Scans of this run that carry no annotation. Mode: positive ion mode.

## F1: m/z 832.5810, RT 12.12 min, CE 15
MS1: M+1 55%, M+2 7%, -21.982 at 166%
{86.0979, 20}
{98.9827, 27}
{121.0931, 19}
{146.9820, 54}
{157.1019, 26}
{184.0736, 236}
{341.3092, 60}
{388.8419, 19}
{489.2480, 25}
{507.2977, 23}
{518.5328, 23}
{591.8627, 28}
{627.5296, 42}
{628.5381, 24}
{635.4083, 45}
{638.0481, 23}
{649.5131, 543}
{649.5251, 283}
{650.5187, 368}
{651.5197, 150}
{674.7659, 28}
{773.5087, 497}
{774.4916, 31}
{774.5131, 185}
{775.5185, 26}
{793.8199, 20}
{798.6187, 22}
{832.5790, 999}

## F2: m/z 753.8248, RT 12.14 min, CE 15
{149.0849, 503}
{184.0730, 452}
{249.1442, 416}
{252.1325, 559}
{288.1673, 368}
{426.7622, 320}
{476.7292, 328}
{518.3325, 488}
{528.0016, 320}
{542.6835, 416}
{570.3343, 336}
{628.5236, 488}
{637.6236, 376}
{672.4417, 551}
{673.8190, 695}
{676.6572, 320}
{679.4040, 352}
{684.6696, 400}
{686.0794, 304}
{701.9329, 456}
{709.5530, 301}
{710.0887, 328}
{715.4252, 392}
{725.4362, 440}
{740.9381, 655}
{741.0802, 312}
{743.7014, 431}
{747.9559, 999}

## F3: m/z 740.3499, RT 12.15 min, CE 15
{263.1700, 681}
{307.1815, 564}
{343.8300, 458}
{363.1779, 808}
{421.2565, 928}
{441.2875, 505}
{454.2683, 764}
{485.8022, 764}
{489.9659, 764}
{494.6507, 858}
{513.9789, 658}
{518.8191, 599}
{528.9846, 435}
{538.9964, 999}
{544.0023, 776}
{555.8441, 447}
{584.6135, 423}
{619.9074, 588}
{639.4873, 435}
{649.4257, 458}
{656.2686, 505}
{681.0773, 811}
{699.7809, 940}
{699.9603, 564}
{708.4339, 505}
{711.3101, 482}
{720.4370, 435}
{727.1023, 952}

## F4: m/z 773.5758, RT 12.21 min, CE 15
{184.0740, 999}
{358.8770, 117}
{400.3227, 117}
{454.3433, 145}
{473.3157, 159}
{497.8238, 103}
{509.8355, 115}
{524.9741, 143}
{534.3265, 382}
{545.3315, 269}
{562.7246, 115}
{591.5167, 106}
{621.4098, 106}
{622.0368, 110}
{637.7195, 150}
{638.3947, 159}
{649.5120, 285}
{651.8812, 110}
{670.0945, 133}
{674.0802, 103}
{722.4740, 131}
{732.0705, 117}
{741.8579, 209}
{752.8354, 200}
{761.5973, 113}
{765.2350, 186}
{768.5517, 117}
{771.9707, 131}

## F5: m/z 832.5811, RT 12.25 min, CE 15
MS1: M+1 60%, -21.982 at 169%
{146.9802, 51}
{184.0674, 87}
{184.0729, 328}
{185.0780, 40}
{342.3058, 70}
{421.9554, 39}
{441.0626, 45}
{459.2807, 42}
{485.9056, 43}
{489.9188, 51}
{541.3221, 42}
{628.5347, 67}
{630.4007, 46}
{631.3959, 55}
{632.1504, 79}
{649.5003, 178}
{649.5145, 885}
{650.5104, 167}
{650.5248, 239}
{652.5313, 61}
{773.5070, 565}
{774.5127, 310}
{775.5134, 79}
{776.1364, 39}
{810.5102, 154}
{830.6858, 84}
{830.8564, 79}
{832.5776, 999}

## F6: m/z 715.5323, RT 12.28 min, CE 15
{101.0960, 530}
{149.9848, 469}
{215.1833, 518}
{286.1735, 456}
{386.2502, 604}
{399.2409, 851}
{431.2654, 555}
{460.9496, 654}
{480.3483, 456}
{482.7892, 703}
{491.5525, 863}
{493.4955, 642}
{503.3261, 506}
{523.6015, 777}
{538.6024, 567}
{559.1005, 814}
{584.6870, 938}
{589.4184, 506}
{645.1198, 604}
{659.4590, 456}
{661.0698, 802}
{666.3990, 999}
{666.4265, 481}
{682.1161, 901}
{688.7648, 469}
{706.6292, 580}
{709.5179, 543}
{715.5269, 789}

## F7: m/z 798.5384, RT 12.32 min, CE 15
{162.9542, 41}
{184.0751, 117}
{393.8946, 77}
{437.1915, 57}
{446.4146, 32}
{454.2594, 29}
{486.2696, 52}
{554.6830, 28}
{575.5736, 31}
{577.5186, 60}
{584.3633, 27}
{615.4789, 31}
{618.3219, 26}
{689.4506, 26}
{708.9921, 39}
{739.4637, 359}
{740.4514, 28}
{740.4651, 114}
{740.4843, 86}
{741.4326, 29}
{741.4588, 49}
{741.4734, 30}
{742.4761, 41}
{743.3132, 42}
{773.5798, 57}
{785.2883, 32}
{785.3137, 42}
{798.5388, 999}

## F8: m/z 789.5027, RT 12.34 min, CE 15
{86.0960, 236}
{89.0594, 64}
{184.0739, 999}
{342.7320, 68}
{461.3673, 99}
{475.2816, 64}
{484.3051, 116}
{550.8421, 67}
{616.7202, 68}
{638.0110, 107}
{659.4019, 93}
{673.4106, 68}
{701.9566, 96}
{708.1669, 88}
{714.4203, 86}
{716.4222, 65}
{718.4156, 72}
{723.4794, 72}
{723.5151, 77}
{731.4005, 67}
{747.1436, 109}
{773.7527, 81}
{777.8969, 152}
{782.2349, 83}
{782.5643, 115}
{785.4801, 91}
{787.8583, 68}
{789.4973, 252}

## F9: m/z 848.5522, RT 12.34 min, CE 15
{86.0972, 57}
{184.0734, 206}
{354.9127, 65}
{369.9638, 77}
{426.2485, 81}
{543.3340, 118}
{577.5182, 57}
{578.5212, 55}
{578.5422, 50}
{599.4951, 118}
{600.4956, 103}
{648.4435, 64}
{692.1758, 80}
{718.2505, 71}
{720.4329, 115}
{723.4882, 317}
{745.1080, 56}
{774.0088, 177}
{780.4597, 132}
{782.5676, 736}
{783.5682, 299}
{789.4706, 415}
{789.4877, 331}
{790.4774, 126}
{790.4934, 74}
{791.4839, 316}
{808.5124, 51}
{848.5561, 999}

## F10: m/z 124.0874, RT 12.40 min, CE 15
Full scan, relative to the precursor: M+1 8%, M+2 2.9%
{83.2204, 772}
{124.0871, 999}

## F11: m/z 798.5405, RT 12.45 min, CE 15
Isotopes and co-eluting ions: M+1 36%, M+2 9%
{87.1009, 42}
{125.0005, 29}
{180.1073, 60}
{184.0733, 210}
{273.7507, 45}
{333.4131, 37}
{371.8156, 58}
{428.6528, 54}
{450.9399, 36}
{520.7924, 42}
{541.0831, 35}
{577.5206, 38}
{578.5193, 42}
{612.8748, 30}
{615.4691, 57}
{616.4694, 58}
{619.4693, 40}
{658.0037, 43}
{694.4332, 46}
{715.0162, 43}
{739.4645, 473}
{740.4689, 258}
{741.4719, 88}
{743.4598, 45}
{751.0841, 46}
{776.0176, 45}
{794.6204, 53}
{798.5410, 999}

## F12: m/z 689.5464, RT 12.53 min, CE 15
{51.9725, 12}
{101.0586, 9}
{278.7781, 9}
{287.1339, 6}
{366.0502, 6}
{414.0151, 8}
{497.3144, 8}
{509.3124, 13}
{510.9134, 8}
{513.5067, 8}
{563.3364, 7}
{584.7167, 12}
{613.3835, 17}
{625.8742, 7}
{637.3857, 21}
{637.5847, 15}
{638.3914, 6}
{643.5596, 8}
{649.4111, 6}
{651.4083, 12}
{655.0247, 14}
{661.9521, 8}
{673.2439, 17}
{676.0778, 6}
{677.2150, 43}
{681.3325, 7}
{687.2110, 6}
{689.5453, 999}

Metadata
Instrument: Waters SYNAPT G2-S
